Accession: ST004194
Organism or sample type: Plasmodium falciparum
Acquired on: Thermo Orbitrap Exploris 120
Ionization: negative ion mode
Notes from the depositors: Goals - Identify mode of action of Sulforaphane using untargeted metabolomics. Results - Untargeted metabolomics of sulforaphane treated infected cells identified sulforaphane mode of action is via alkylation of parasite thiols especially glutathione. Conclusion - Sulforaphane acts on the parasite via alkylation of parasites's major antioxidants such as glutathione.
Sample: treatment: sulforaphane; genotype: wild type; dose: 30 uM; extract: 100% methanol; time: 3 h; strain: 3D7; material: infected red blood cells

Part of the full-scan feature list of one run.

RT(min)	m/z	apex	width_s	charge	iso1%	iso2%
16.66	460.190	8.4e4	19	-	-	-
16.66	521.328	7.1e4	12	-	-	-
16.66	178.060	6.8e4	19	-	-	-
16.67	131.083	3.0e5	13	-	-	-
16.67	597.387	1.5e5	92	-	-	-
16.67	167.983	9.6e4	47	-	-	-
16.67	93.020	7.4e4	11	-	-	-
16.69	369.198	1.7e5	13	-	-	-
16.69	213.084	1.1e5	18	-	-	-
16.69	347.216	9.3e4	15	1	19	-
16.70	184.994	1.1e5	49	-	-	-
16.78	165.019	5.2e5	124	-	-	-
16.87	173.045	1.1e5	115	-	-	-
16.92	239.140	2.9e5	129	1	14	-
16.93	166.054	5.5e5	41	-	-	-
16.93	164.035	2.5e5	117	-	-	-
16.95	165.019	4.8e5	44	-	-	-
17.04	272.894	1.1e5	44	-	-	-
17.06	90.971	2.1e5	166	-	-	-
17.06	254.884	7.8e4	44	-	-	-
17.07	272.883	1.8e5	6	-	-	-
17.07	117.929	8.0e4	4	-	-	-
17.07	273.891	7.0e4	17	-	-	-
17.12	189.040	6.2e5	16	-	-	-
17.15	166.054	5.7e5	14	-	-	-
17.24	272.883	5.4e5	4	-	-	-
17.24	192.911	3.4e5	4	-	-	-
17.24	284.919	1.3e5	4	-	-	-
17.24	485.160	1.2e5	4	-	-	-
17.24	196.903	1.1e5	3	-	-	-
17.24	143.916	9.9e4	4	-	-	-
17.24	569.265	6.5e4	5	-	-	-
17.27	448.230	1.5e5	84	-	-	-
17.37	272.883	3.8e5	4	-	-	-
17.37	117.929	3.2e5	4	-	-	-
17.37	192.911	2.1e5	4	-	-	-
17.37	196.903	1.1e5	6	-	-	-
17.37	118.918	1.0e5	4	-	-	-
17.37	284.919	7.9e4	4	-	-	-
17.37	485.160	6.7e4	4	-	-	-
17.37	273.883	6.3e4	5	-	-	-
17.44	166.984	5.8e5	27	-	-	-
17.46	121.041	1.2e5	10	-	-	-
17.55	170.997	3.5e5	48	1	4	-
17.57	116.928	3.1e5	10	-	-	-
17.60	612.406	7.4e4	39	-	-	-
17.64	164.035	2.5e5	13	-	-	-
17.64	611.403	2.3e5	33	-	-	-
17.68	327.181	1.1e5	15	1	24	-
17.69	220.971	6.4e4	11	-	-	-
17.71	236.105	6.7e5	14	1	11	-
17.71	154.947	4.9e5	6	-	-	-
17.71	235.953	4.8e5	5	-	-	-
17.71	210.932	4.5e5	5	-	-	-
17.71	286.912	3.8e5	4	-	-	-
17.71	173.957	3.2e5	5	1	17	-
17.71	139.007	2.6e5	13	-	-	-
17.71	329.153	2.0e5	8	1	17	-
17.71	184.958	1.9e5	6	-	-	-
17.71	304.928	1.6e5	6	-	-	-
17.71	288.909	1.5e5	3	-	-	-
17.71	309.171	1.4e5	13	-	-	-
17.71	357.061	1.3e5	12	1	23	-
17.71	168.981	1.2e5	6	-	-	-
17.71	112.937	1.2e5	6	-	-	-
17.71	183.974	1.1e5	4	-	-	-
17.71	199.007	1.1e5	6	-	-	-
17.71	209.934	1.0e5	5	-	-	-
17.71	244.961	9.6e4	6	-	-	-
17.71	170.833	9.4e4	4	-	-	-
17.71	168.836	8.9e4	3	-	-	-
17.71	110.976	7.0e4	6	-	-	-
17.71	338.000	6.9e4	6	-	-	-
17.71	366.047	6.7e4	6	-	-	-
17.72	251.096	6.7e5	6	1	11	-
17.72	310.902	5.9e5	4	-	-	-
17.72	292.891	4.7e5	4	-	-	-
17.72	127.948	4.6e5	4	-	-	-
17.72	95.976	3.2e5	6	-	-	-
17.72	313.931	2.9e5	4	-	-	-
17.72	545.119	2.8e5	5	-	-	-
17.72	474.843	2.3e5	4	-	-	-
17.72	200.986	2.0e5	6	-	-	-
17.72	174.955	1.8e5	5	-	-	-
17.72	463.191	1.8e5	4	-	-	-
17.72	414.876	1.5e5	5	1	29	-
17.72	240.067	1.4e5	13	-	-	-
17.72	269.941	1.4e5	6	-	-	-
17.72	200.002	1.3e5	7	-	-	-
17.72	396.865	1.2e5	8	1	27	-
17.72	233.924	1.1e5	4	-	-	-
17.72	461.160	1.0e5	10	-	-	-
17.72	234.921	9.6e4	4	-	-	-
17.72	254.883	9.4e4	4	-	-	-
17.72	78.919	8.6e4	4	-	-	-
17.72	425.061	8.6e4	6	-	-	-
17.72	473.846	7.3e4	3	-	-	-
17.72	154.965	7.3e4	6	-	-	-
17.72	256.061	7.0e4	6	-	-	-
17.72	348.934	6.9e4	13	-	-	-
17.72	350.860	6.8e4	5	-	-	-
17.72	273.883	6.7e4	5	-	-	-
17.72	194.940	6.4e4	6	-	-	-
17.72	296.044	6.2e4	5	-	-	-
17.74	356.171	5.1e5	8	1	18	-
17.74	272.883	3.7e5	6	-	-	-
17.74	587.359	2.1e5	9	1	40	-
17.74	121.041	1.3e5	25	-	-	-
17.74	192.911	6.5e4	6	-	-	-
17.75	123.902	3.9e5	4	-	-	-
17.75	331.149	7.2e4	10	-	-	-
17.75	136.991	6.8e4	9	-	-	-
17.77	242.176	1.2e5	13	-	-	-
17.78	357.141	5.8e5	11	1	19	9
17.78	330.902	1.4e5	9	-	-	-
17.80	234.914	2.2e5	11	-	-	-
17.80	252.924	2.2e5	10	-	-	-
17.80	174.947	2.1e5	14	-	-	-
17.80	312.891	1.5e5	10	-	-	-
17.80	202.984	8.7e4	11	-	-	-
17.80	306.076	8.1e4	16	-	-	-
17.80	129.092	6.4e4	3	-	-	-
17.81	548.312	4.3e5	8	-	-	-
17.81	111.000	3.5e5	14	-	-	-
17.81	479.181	2.6e5	14	-	-	-
17.81	571.367	2.5e5	8	1	39	-
17.81	191.020	1.9e5	14	-	-	-
17.81	132.868	1.4e5	10	-	-	-
17.81	420.226	1.3e5	5	2	49	-
17.81	533.311	1.1e5	5	2	68	-
17.81	238.892	1.1e5	9	-	-	-
17.81	293.187	8.4e4	13	-	-	-
17.81	299.863	6.8e4	10	-	-	-
17.81	254.913	6.6e4	11	-	-	-
17.83	745.513	3.6e5	9	1	51	-
17.83	591.343	3.3e5	12	1	32	-
17.83	585.383	2.0e5	7	1	37	-
17.83	547.317	1.6e5	7	-	-	-
17.83	206.155	1.5e5	17	-	-	-
17.83	220.147	1.4e5	14	-	-	-
17.83	627.283	1.2e5	14	-	-	-
17.83	646.395	1.2e5	4	-	-	-
17.83	529.127	1.0e5	14	-	-	-
17.83	519.344	9.6e4	8	-	-	-
17.83	599.399	8.9e4	7	-	-	-
17.83	225.168	8.3e4	6	-	-	-
17.83	98.949	8.1e4	12	-	-	-
17.83	93.020	7.1e4	4	-	-	-
17.83	563.312	6.4e4	9	-	-	-
17.83	688.433	6.2e4	7	-	-	-
17.83	366.035	6.2e4	14	-	-	-
17.84	623.333	3.1e5	8	1	23	-
17.84	490.306	2.2e5	11	-	-	-
17.84	285.134	2.1e5	14	-	-	-
17.84	82.167	1.4e5	4	-	-	-
17.84	837.509	1.3e5	8	-	-	-
17.84	308.057	1.2e5	16	-	-	-
17.84	655.321	1.1e5	16	-	-	-
17.84	524.327	1.0e5	8	-	-	-
17.84	589.327	1.0e5	13	-	-	-
17.84	823.494	9.4e4	7	-	-	-
17.84	565.273	9.2e4	5	-	-	-
17.84	971.681	7.2e4	5	-	-	-
17.84	490.874	6.7e4	10	-	-	-
17.84	134.865	6.5e4	8	-	-	-
17.84	225.150	6.5e4	17	-	-	-
17.86	178.067	5.5e5	9	2	11	-
17.86	261.137	4.2e5	11	1	14	33
17.86	399.188	4.0e5	15	1	19	-
17.86	786.530	3.8e5	26	1	55	-
17.86	703.432	3.1e5	8	1	37	-
17.86	550.310	1.8e5	14	-	-	-
17.86	193.080	1.7e5	7	-	-	-
17.86	439.140	1.0e5	11	-	-	-
17.86	342.134	6.9e4	17	-	-	-
17.87	199.090	6.8e5	14	-	-	-
17.87	451.150	6.4e5	13	1	16	-
17.87	171.139	3.2e5	13	-	-	-
17.87	336.898	3.1e5	14	1	30	-
17.87	90.010	1.7e5	14	-	-	-
17.87	207.139	1.5e5	16	-	-	-
17.87	569.265	1.3e5	9	-	-	-
17.87	253.145	1.3e5	19	-	-	-
17.87	531.335	1.1e5	9	-	-	-
17.87	834.529	1.0e5	11	-	-	-
17.87	743.501	1.0e5	5	-	-	-
17.87	186.073	9.6e4	12	-	-	-
17.87	837.546	9.5e4	13	-	-	-
17.87	185.106	8.2e4	8	-	-	-
17.87	750.494	8.2e4	5	-	-	-
17.87	335.902	8.1e4	16	-	-	-
17.87	200.088	7.9e4	7	-	-	-
17.87	647.242	7.2e4	5	-	-	-
17.89	863.566	4.0e5	22	1	58	27
17.89	810.529	3.9e5	22	1	45	-
17.89	176.936	1.8e5	13	-	-	-
17.89	812.544	1.5e5	15	-	-	-
17.89	244.985	1.5e5	7	-	-	-
17.89	294.135	1.4e5	10	-	-	-
17.89	838.560	1.2e5	15	-	-	-
